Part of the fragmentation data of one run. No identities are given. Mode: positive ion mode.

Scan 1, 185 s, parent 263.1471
strong (>30%): 120.085
medium (5-30%): 116.075 103.059 121.088 72.086 70.071 110.076
weak (<5%): 86.101 84.086 190.054 184.137 91.060 166.089 129.106 130.067

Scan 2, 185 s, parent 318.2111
strong (>30%): 159.117 86.102
medium (5-30%): 102.097 72.087 173.131 277.130 110.075 114.095 84.086 160.120 143.122 130.089 120.084 150.061 136.079 129.106 123.120 170.066 128.110 259.122 316.214 70.071 302.125 231.081 276.213
weak (<5%): 132.048 115.043 147.117

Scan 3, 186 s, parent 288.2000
strong (>30%): 129.106 72.087
medium (5-30%): 86.101 132.106 170.100 143.122 120.085 110.075 130.110 130.090
weak (<5%): 157.101 70.071 84.085 147.116 132.087 180.085 216.103 136.080 159.096 116.073 73.090 168.083

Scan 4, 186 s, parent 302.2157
strong (>30%): 143.122 72.086 86.101
medium (5-30%): 195.095 110.075 157.138 132.106 120.084 171.116 130.089 136.080 70.072 196.100 84.086 144.126 203.145 156.081 285.125
weak (<5%): 231.173 147.117 144.105 129.107 84.051 73.089 87.103 283.113 143.091 175.119

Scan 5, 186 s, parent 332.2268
strong (>30%): 173.132 132.048 86.101
medium (5-30%): 244.110 330.121 128.111 120.085 157.137 129.105 110.076 101.076 105.062 136.079 72.086 187.147 141.106 174.136 130.091 84.050 147.117 74.066 84.086 155.120 150.063 201.126 146.066 130.071 216.115

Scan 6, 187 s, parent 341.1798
strong (>30%): 108.049 166.054 297.148 126.059 138.059 86.101 110.075
medium (5-30%): 120.086 122.065 251.142 162.059 136.080 170.123 129.107 84.086 147.117 175.123 70.070 141.108 109.055 166.089 130.071 229.121 130.090 322.140 212.096 169.101 159.095

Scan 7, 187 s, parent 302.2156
strong (>30%): 143.122 72.086 86.102 132.105 110.076
medium (5-30%): 195.094 157.138 203.142 156.080 147.117 120.086 130.091 171.117 84.087 70.071 129.105 136.080 285.128 159.093 144.105 87.104 175.121 231.173 84.050 130.064 255.150
weak (<5%): 107.055 118.091

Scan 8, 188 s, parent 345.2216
strong (>30%): 187.112 86.101 212.096 141.107 166.090 169.101 72.086
medium (5-30%): 201.127 229.122 142.090 127.090 132.105 129.107 110.076 329.115 186.127 120.084 200.143 110.028 197.095 84.086 130.090 183.116 156.108 188.116 214.121 246.151 87.061

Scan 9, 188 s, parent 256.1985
strong (>30%): 238.183 220.172 225.058
medium (5-30%): 120.085 110.075 84.085 199.080 239.182 214.066 232.074 188.089 170.075 112.116 218.121 108.087 103.057 221.178 239.072 130.090 183.099 210.064 227.075 254.083 86.101
weak (<5%): 122.101 141.074 241.086 118.069

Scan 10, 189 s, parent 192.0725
strong (>30%): 146.064 128.054
medium (5-30%): 132.048 118.069 147.067
weak (<5%): 129.054 91.059

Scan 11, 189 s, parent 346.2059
strong (>30%): 187.111 201.126 86.102 72.087 247.132 132.106
medium (5-30%): 141.106 169.101 166.090 155.122 142.090 215.106 212.094 229.122 84.086 110.076 130.091 204.179 146.064 183.116 120.085 127.093 143.123 267.209 147.117 185.167 129.107 113.112

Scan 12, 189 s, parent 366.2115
strong (>30%): 86.101 157.138 136.080 110.075
medium (5-30%): 263.142 120.085 165.059 70.070 182.086 84.086 147.116 171.120 156.081 129.105 130.088 150.060 146.065 187.147 264.145 102.060 123.048 130.070 143.123 116.075 351.097 204.137 217.122 169.137

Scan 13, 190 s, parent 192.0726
strong (>30%): 146.064 128.054
medium (5-30%): 132.048 118.069 147.067
weak (<5%): 129.053

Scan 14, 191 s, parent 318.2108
strong (>30%): 132.106 219.137 113.075 173.132 159.117 86.101 72.085 120.085 266.035
medium (5-30%): 110.075 201.127 248.025 159.096 146.065 84.086 129.108 284.046 116.076 220.033 130.091 152.076 187.111 238.041 267.040 147.117 161.077 222.045 143.121

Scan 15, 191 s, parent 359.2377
strong (>30%): 86.102 72.087 197.131 243.137 242.153 201.126 132.107 110.075 102.060 146.065 84.049
medium (5-30%): 183.116 129.107 120.085 247.114 156.107 229.121 143.123 185.169 130.089 194.084 211.111 116.076 215.142 136.080 84.086 101.076 117.106

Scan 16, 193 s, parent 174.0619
strong (>30%): 128.054 146.064 132.048
medium (5-30%): 104.054 129.051 118.070 91.059 117.060
weak (<5%): 105.049 147.068 133.050

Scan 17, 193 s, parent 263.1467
strong (>30%): 120.085
medium (5-30%): 116.075 261.163 103.058 146.063
weak (<5%): 70.071 121.088 110.075 84.085 192.065 208.058 93.075 130.070 136.080 236.055

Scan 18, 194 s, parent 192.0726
strong (>30%): 146.064 128.053
medium (5-30%): 132.048 147.067 118.069
weak (<5%): 129.054 91.059 104.054

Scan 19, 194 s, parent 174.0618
strong (>30%): 128.053 146.063 132.049
medium (5-30%): 129.051 118.070 91.058 147.068 104.053
weak (<5%): 95.055 105.051 117.060 119.055 130.067 133.050 122.023 77.042

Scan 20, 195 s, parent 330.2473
strong (>30%): 86.102 185.168 72.087 169.137
medium (5-30%): 70.071 110.075 231.172 215.141 229.159 173.132 136.079 120.084 217.158 132.106 146.064 233.152 201.128 87.105 213.164 130.092 84.085 129.107 123.048 128.112 197.130
weak (<5%): 268.127 147.115 118.091

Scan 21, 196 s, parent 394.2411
strong (>30%): 86.101 185.169 136.080 120.085 72.086
medium (5-30%): 279.137 110.076 182.085 276.137 166.091 165.058 216.092 70.071 130.090 201.127 147.117 295.166 159.096 231.117 116.076 129.106 156.081 277.122 84.085 213.163 241.142 84.051 170.064

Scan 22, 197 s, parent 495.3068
strong (>30%): 466.272 478.272 467.276 421.214 155.122
medium (5-30%): 452.256 225.096 112.117 129.143 350.178 479.276 136.079 253.090 100.080 110.076 453.260 271.100 229.206 422.217 84.086 120.086 223.159 86.102 213.094 468.279 438.241 171.153 324.162

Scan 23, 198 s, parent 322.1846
strong (>30%): 120.085 129.107
medium (5-30%): 164.111 166.090 72.087 86.101 147.117 110.076 84.086 130.091 177.059 177.106 132.106 104.057 157.140 143.124 130.110 121.087 189.129 136.077 70.071 171.118 73.087 187.149
weak (<5%): 244.167 166.067 320.197 217.136

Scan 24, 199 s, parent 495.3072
strong (>30%): 466.272 478.272 421.214 155.122 467.276 452.257
medium (5-30%): 225.095 112.117 350.177 479.275 100.080 129.143 253.089 422.218 453.260 271.100 229.206 213.094 324.163 84.086 169.138 171.153 438.241 351.182 368.190
weak (<5%): 369.186 212.179 468.279

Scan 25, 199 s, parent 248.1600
strong (>30%): 225.095 155.122
medium (5-30%): 112.117 107.054 113.076 84.086 226.097 210.070 131.053 91.059 120.061 119.053 182.076 103.059 179.089 207.084 211.078 104.065
weak (<5%): 156.125 197.099 229.206 129.143 181.069 212.179 197.063 178.081 163.043 197.132

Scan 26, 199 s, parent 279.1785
strong (>30%): 86.102 120.085
medium (5-30%): 166.091 69.076 103.058
weak (<5%): 121.089 87.105 130.070 191.073 110.075 149.064 167.111 131.053 84.087 159.097

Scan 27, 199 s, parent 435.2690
strong (>30%): 227.106 185.169 199.112 86.102 204.138 318.181 301.154 129.107 329.185 431.266 215.144
medium (5-30%): 340.188 173.132 72.086 147.117 70.070 120.086 130.091 228.109 84.087 200.115 186.172 213.165 329.686 283.143 136.080 197.133 110.076

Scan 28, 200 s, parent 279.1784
strong (>30%): 86.102 120.085
medium (5-30%): 166.090 69.076 121.088
weak (<5%): 191.074 103.059 87.104 110.075 107.053 131.052 84.087 146.064

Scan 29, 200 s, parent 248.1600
strong (>30%): 225.094 155.122
medium (5-30%): 112.116 210.070 226.099 84.086 107.054 113.075 131.053 91.059 120.061 119.054 182.075 103.059 179.089 104.066 211.077 197.099 207.084
weak (<5%): 129.142 156.126 229.206 181.069 163.042 178.082 197.131 135.048 110.101

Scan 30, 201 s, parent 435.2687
strong (>30%): 185.169 227.106 199.112 86.102 204.138 318.180 129.106
medium (5-30%): 215.142 301.154 147.117 329.184 72.086 130.090 70.071 431.263 120.085 84.086 340.186 283.143 329.688 110.075 136.080 186.173 197.132 228.106 177.058 319.181 159.094

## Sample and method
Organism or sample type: Mus musculus
Mass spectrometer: impact
Health: healthy
Infection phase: post
Extract: 50% methanol
Method: LC-MS C18 positive ESI, maXis Impact
Latitude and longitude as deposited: 32.84 N, 117.26 W
Time: day 90 post-infection
Material: feces
Treatment: uninfected control
Tags: Chagas, fecal, Trypanosoma cruzi
Accession: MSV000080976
